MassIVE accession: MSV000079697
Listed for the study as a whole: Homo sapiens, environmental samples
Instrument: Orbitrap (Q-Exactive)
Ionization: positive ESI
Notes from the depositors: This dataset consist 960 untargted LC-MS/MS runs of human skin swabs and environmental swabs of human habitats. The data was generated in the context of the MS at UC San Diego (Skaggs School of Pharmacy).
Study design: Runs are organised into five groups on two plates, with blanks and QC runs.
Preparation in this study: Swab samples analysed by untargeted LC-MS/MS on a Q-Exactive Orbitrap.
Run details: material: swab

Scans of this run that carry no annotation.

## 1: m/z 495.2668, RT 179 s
Intense [above 33% of base peak]	102.092,324.177,495.268
Moderate [8-33%]	128.109,141.017,206.154,265.108,312.109,325.187,448.274

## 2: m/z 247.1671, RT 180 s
Intense [above 33% of base peak]	124.087,205.131
Moderate [8-33%]	178.123,206.138
Faint [below 8%]	125.090,148.089,165.115

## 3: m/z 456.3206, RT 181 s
Intense [above 33% of base peak]	102.092,456.319
Moderate [8-33%]	123.119
Faint [below 8%]	84.082,103.096,152.942,213.032,219.246,337.853,361.850

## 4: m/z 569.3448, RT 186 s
Intense [above 33% of base peak]	123.119,202.108,369.238,569.344
Moderate [8-33%]	81.071,168.140,370.248
Faint [below 8%]	145.051,277.910,469.381

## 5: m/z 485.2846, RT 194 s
Intense [above 33% of base peak]	102.092
Moderate [8-33%]	123.118
Faint [below 8%]	81.071,84.082,87.045,103.096,137.098,184.172,428.465,442.890

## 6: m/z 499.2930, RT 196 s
Intense [above 33% of base peak]	102.092
Moderate [8-33%]	123.118,302.201
Faint [below 8%]	81.071,155.092,161.936,184.172,202.109,221.753,393.791

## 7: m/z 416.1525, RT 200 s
Intense [above 33% of base peak]	213.037
Moderate [8-33%]	369.158,416.154
Faint [below 8%]	88.036,89.061,193.142,214.043,216.126,224.157,369.116

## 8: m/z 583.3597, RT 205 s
Intense [above 33% of base peak]	123.117,216.123,369.238,583.358
Moderate [8-33%]	102.092,159.067,168.140,202.111,217.130,370.246

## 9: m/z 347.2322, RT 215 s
Intense [above 33% of base peak]	347.236
Faint [below 8%]	89.994,99.045,123.118,143.095,145.052,156.076,158.965,202.108

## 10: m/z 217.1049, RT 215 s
Intense [above 33% of base peak]	217.105
Moderate [8-33%]	172.955,194.943
Faint [below 8%]	81.071,87.046,107.086,130.033,155.071,157.028,190.965

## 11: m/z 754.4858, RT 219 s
Intense [above 33% of base peak]	84.082,184.170,202.108,371.218,754.483
Moderate [8-33%]	123.118,302.198,324.223,372.226,385.273

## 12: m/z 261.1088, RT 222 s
Intense [above 33% of base peak]	90.978,133.067,149.025,195.042,196.021,209.999,257.063,258.021
Moderate [8-33%]	175.029,240.012

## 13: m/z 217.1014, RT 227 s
Intense [above 33% of base peak]	217.104
Moderate [8-33%]	172.953,203.085
Faint [below 8%]	87.045,105.035,111.045,136.932,154.943,190.966,194.946

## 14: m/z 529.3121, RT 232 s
Intense [above 33% of base peak]	260.113,429.222,529.312
Moderate [8-33%]	89.061,123.119,220.085,382.222,389.198,430.233,482.317

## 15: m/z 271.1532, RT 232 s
Intense [above 33% of base peak]	153.093,169.086,197.081,225.152
Moderate [8-33%]	84.961,95.087,125.098,192.913,198.088,227.178

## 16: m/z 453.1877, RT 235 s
Intense [above 33% of base peak]	453.188
Moderate [8-33%]	89.061,413.276
Faint [below 8%]	87.045,133.087,177.908,207.076,215.772,273.053,276.744

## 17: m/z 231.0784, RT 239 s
Intense [above 33% of base peak]	175.015
Moderate [8-33%]	133.066,149.135,167.146
Faint [below 8%]	83.087,84.961,91.055,148.088,174.129,212.167

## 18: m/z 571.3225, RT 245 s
Intense [above 33% of base peak]	202.107
Moderate [8-33%]	123.118,145.049,203.114,571.324
Faint [below 8%]	81.071,84.082,162.078,228.125,413.013

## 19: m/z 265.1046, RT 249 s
Intense [above 33% of base peak]	135.117,219.092,220.909,237.105
Moderate [8-33%]	81.071,95.050,122.096,171.120

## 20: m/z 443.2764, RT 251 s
Intense [above 33% of base peak]	133.067,147.046,156.140,274.169,443.275
Moderate [8-33%]	89.061,100.077,119.086,123.118,149.061

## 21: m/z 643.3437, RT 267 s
Intense [above 33% of base peak]	123.118,216.123,429.224
Moderate [8-33%]	81.071,159.067,260.113,430.232,643.343
Faint [below 8%]	102.093,217.129

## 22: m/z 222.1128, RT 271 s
Intense [above 33% of base peak]	119.049,149.023,155.975,177.959,200.972,222.116
Moderate [8-33%]	113.965,141.960,159.969,178.125

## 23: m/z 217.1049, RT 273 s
Intense [above 33% of base peak]	217.104
Moderate [8-33%]	172.955
Faint [below 8%]	83.087,84.961,105.035,130.034,155.072,190.965

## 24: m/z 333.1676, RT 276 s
Intense [above 33% of base peak]	333.167
Moderate [8-33%]	149.062,222.039
Faint [below 8%]	85.086,104.971,107.087,133.051,187.053,227.742,311.084

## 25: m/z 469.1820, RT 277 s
Intense [above 33% of base peak]	133.065,319.121
Moderate [8-33%]	171.140,320.119
Faint [below 8%]	84.867,89.061,93.993,102.093,134.069,288.895

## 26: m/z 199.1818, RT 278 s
Intense [above 33% of base peak]	100.076,128.951,135.945,146.961,199.181
Moderate [8-33%]	88.970,95.051,140.048,153.958,158.962

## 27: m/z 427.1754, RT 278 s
Intense [above 33% of base peak]	133.065
Moderate [8-33%]	97.029
Faint [below 8%]	105.071,123.082,134.070,151.077

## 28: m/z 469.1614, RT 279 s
Intense [above 33% of base peak]	469.161
Moderate [8-33%]	133.067
Faint [below 8%]	85.993,100.113,168.816,319.846,332.160

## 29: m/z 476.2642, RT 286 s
Intense [above 33% of base peak]	133.065
Moderate [8-33%]	119.087,125.097,134.070,135.082,297.134
Faint [below 8%]	83.050,111.046,151.077,279.125

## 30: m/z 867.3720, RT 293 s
Intense [above 33% of base peak]	453.167
Moderate [8-33%]	437.193,454.170
Faint [below 8%]	438.196,455.168

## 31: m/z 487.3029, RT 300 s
Intense [above 33% of base peak]	142.123,487.300
Moderate [8-33%]	123.118,174.151,387.216
Faint [below 8%]	81.071,84.045,143.127,156.140,170.119

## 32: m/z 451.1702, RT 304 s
Intense [above 33% of base peak]	451.170
Faint [below 8%]	83.023,112.099,153.092,213.820,249.077,299.133,317.104,320.824,346.022

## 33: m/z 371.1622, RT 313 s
Intense [above 33% of base peak]	371.162
Faint [below 8%]	81.071,83.087,89.060,95.087,97.103,109.102,123.118,133.087,327.200

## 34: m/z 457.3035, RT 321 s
Intense [above 33% of base peak]	291.078,347.140,403.203
Faint [below 8%]	89.061,119.087,133.087,153.093,403.154

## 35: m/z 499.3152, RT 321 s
Intense [above 33% of base peak]	101.071
Moderate [8-33%]	195.029,481.248
Faint [below 8%]	89.061,102.068,102.076,199.076,251.091,299.166,482.252

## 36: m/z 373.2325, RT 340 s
Intense [above 33% of base peak]	90.977,327.227
Moderate [8-33%]	328.230,373.232
Faint [below 8%]	95.085,201.127,329.243

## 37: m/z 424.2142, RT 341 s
Intense [above 33% of base peak]	337.182,355.193
Moderate [8-33%]	333.150,335.167,338.185,356.196
Faint [below 8%]	89.060,336.177,339.185,353.178

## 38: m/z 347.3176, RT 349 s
Intense [above 33% of base peak]	89.060,151.097
Moderate [8-33%]	85.102,133.088,149.025
Faint [below 8%]	81.071,83.087,97.103,119.087,179.995

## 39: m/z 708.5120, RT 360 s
Intense [above 33% of base peak]	439.202,495.266,496.267,551.330,607.392
Moderate [8-33%]	383.142,440.214,608.392,663.450,664.470

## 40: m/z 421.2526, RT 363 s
Intense [above 33% of base peak]	357.208,375.218
Moderate [8-33%]	189.006,335.167,337.183,339.204,355.193,358.211,359.210,377.221

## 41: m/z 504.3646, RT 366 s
Intense [above 33% of base peak]	291.119,347.183,403.209,403.256
Moderate [8-33%]	235.052,291.083,347.144,348.186,404.212,459.272

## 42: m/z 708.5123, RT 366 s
Intense [above 33% of base peak]	439.203,495.266,496.269,551.328,607.391,663.454
Moderate [8-33%]	383.141,552.331,608.394,664.457

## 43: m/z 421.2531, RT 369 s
Intense [above 33% of base peak]	357.208,358.212,375.218
Moderate [8-33%]	335.173,337.189,355.192,359.217,376.227
Faint [below 8%]	189.007,339.203

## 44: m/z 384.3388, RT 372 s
Intense [above 33% of base peak]	83.087,92.054,95.087,97.103,338.341,367.364
Moderate [8-33%]	85.077,87.045,135.118,321.321

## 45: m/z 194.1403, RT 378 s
Intense [above 33% of base peak]	85.077,97.076,110.072,111.092,112.087,136.087,149.082,153.113,177.113,194.143

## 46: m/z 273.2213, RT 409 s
Intense [above 33% of base peak]	150.105,174.011,232.160
Moderate [8-33%]	109.077,110.072,111.082,111.093,112.089,122.073,203.146

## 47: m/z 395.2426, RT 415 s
Intense [above 33% of base peak]	349.241,395.240
Moderate [8-33%]	349.197,350.241
Faint [below 8%]	110.073,112.088,189.008,303.232,331.182,379.196

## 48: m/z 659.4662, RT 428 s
Intense [above 33% of base peak]	659.465
Faint [below 8%]	117.092,256.763,280.079,419.258,420.263,491.282,520.073,522.116

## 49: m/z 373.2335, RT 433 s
Intense [above 33% of base peak]	90.977,327.227
Moderate [8-33%]	328.231,373.238
Faint [below 8%]	112.088,337.672

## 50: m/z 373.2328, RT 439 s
Intense [above 33% of base peak]	90.977,327.227
Moderate [8-33%]	328.229,373.236
Faint [below 8%]	77.900,112.088,169.866,277.029,355.161

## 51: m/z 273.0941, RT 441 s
Intense [above 33% of base peak]	273.094
Moderate [8-33%]	150.104
Faint [below 8%]	80.949,110.073,165.010,167.008,174.011,201.165,232.072,233.078

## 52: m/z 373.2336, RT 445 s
Intense [above 33% of base peak]	90.977,327.227
Moderate [8-33%]	328.231,373.236
Faint [below 8%]	83.086,94.993,97.077,117.877,135.839

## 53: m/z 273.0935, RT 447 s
Intense [above 33% of base peak]	273.094
Moderate [8-33%]	165.010
Faint [below 8%]	109.077,112.088,124.088,137.084,150.104,174.011,201.165,232.071

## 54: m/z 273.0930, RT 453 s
Intense [above 33% of base peak]	273.094
Faint [below 8%]	110.073,111.093,112.088,124.087,149.083,150.104,163.100,174.011,233.079

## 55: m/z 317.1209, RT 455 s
Intense [above 33% of base peak]	317.120
Moderate [8-33%]	80.948,90.978
Faint [below 8%]	82.946,110.072,112.088,150.104,177.115,271.208,274.126

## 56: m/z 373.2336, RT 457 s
Intense [above 33% of base peak]	90.977,327.227
Moderate [8-33%]	328.230,373.236
Faint [below 8%]	75.066,80.949,85.077,318.671

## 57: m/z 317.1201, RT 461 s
Intense [above 33% of base peak]	317.120
Moderate [8-33%]	80.948,82.946,90.978
Faint [below 8%]	95.087,110.072,112.088,118.020,151.100

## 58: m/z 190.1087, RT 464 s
Intense [above 33% of base peak]	148.087,149.082,190.111
Moderate [8-33%]	107.061,108.056,110.072,124.087,150.091,150.104,173.082

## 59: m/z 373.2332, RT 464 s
Intense [above 33% of base peak]	90.977,327.227
Moderate [8-33%]	80.949,328.229,373.236
Faint [below 8%]	91.055,179.044,209.037,247.131,327.191

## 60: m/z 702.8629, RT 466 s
Intense [above 33% of base peak]	90.977,158.964,226.951
Moderate [8-33%]	362.926
Faint [below 8%]	227.954,294.938,430.913

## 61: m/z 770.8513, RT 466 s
Intense [above 33% of base peak]	90.977,158.964,226.951
Moderate [8-33%]	362.926,430.913
Faint [below 8%]	226.921,226.930,227.954,294.938

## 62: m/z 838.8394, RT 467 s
Intense [above 33% of base peak]	158.964,226.951
Moderate [8-33%]	90.977,294.939,362.926,430.915
Faint [below 8%]	216.926,227.957,296.869,815.227

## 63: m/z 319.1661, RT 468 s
Intense [above 33% of base peak]	184.889,319.166
Moderate [8-33%]	274.859
Faint [below 8%]	80.949,90.978,234.863,252.876,256.846,278.142,280.075
